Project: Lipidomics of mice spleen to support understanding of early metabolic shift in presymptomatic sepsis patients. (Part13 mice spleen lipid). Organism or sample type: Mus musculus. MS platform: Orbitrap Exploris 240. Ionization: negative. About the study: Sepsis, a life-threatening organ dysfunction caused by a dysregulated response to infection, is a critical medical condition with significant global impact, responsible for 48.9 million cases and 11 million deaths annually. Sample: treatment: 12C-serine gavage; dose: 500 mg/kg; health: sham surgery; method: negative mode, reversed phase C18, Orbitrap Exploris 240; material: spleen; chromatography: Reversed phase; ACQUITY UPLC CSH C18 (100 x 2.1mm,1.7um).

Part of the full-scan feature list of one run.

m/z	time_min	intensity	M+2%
241.056	14.22	5.5e5	-
745.137	14.22	5.5e5	29
1026.250	14.22	5.2e5	49
1025.250	14.22	4.2e5	-
678.603	14.22	3.8e5	-
1323.533	14.22	3.1e5	-
1336.303	14.22	3.1e5	-
1055.245	14.22	3.0e5	-
298.047	14.22	3.0e5	-
1100.273	14.22	2.8e5	58
1063.652	14.22	2.2e5	-
1426.182	14.22	2.2e5	-
952.234	14.22	2.1e5	-
203.074	14.22	2.1e5	-
440.889	14.22	1.8e5	-
951.232	14.22	1.7e5	-
1472.224	14.22	1.7e5	-
1057.635	14.22	1.7e5	-
299.044	14.22	1.7e5	-
790.145	14.22	1.7e5	-
1334.303	14.22	1.5e5	-
227.494	14.22	1.3e5	-
1449.206	14.22	1.3e5	-
1420.245	14.23	8.3e5	104
995.665	14.23	4.3e5	-
445.084	14.23	2.3e5	-
1435.314	14.23	2.1e5	97
985.635	14.23	1.9e5	-
1366.210	14.23	1.6e5	-
1125.623	14.23	1.4e5	-
1434.319	14.23	1.2e5	-
1270.229	14.23	1.2e5	-
849.661	14.24	3.0e5	-
461.116	14.24	2.6e5	-
850.665	14.24	2.6e5	-
989.647	14.24	2.4e5	-
1461.202	14.24	2.3e5	-
876.682	14.24	2.1e5	-
1130.265	14.24	2.0e5	55
917.649	14.24	1.9e5	-
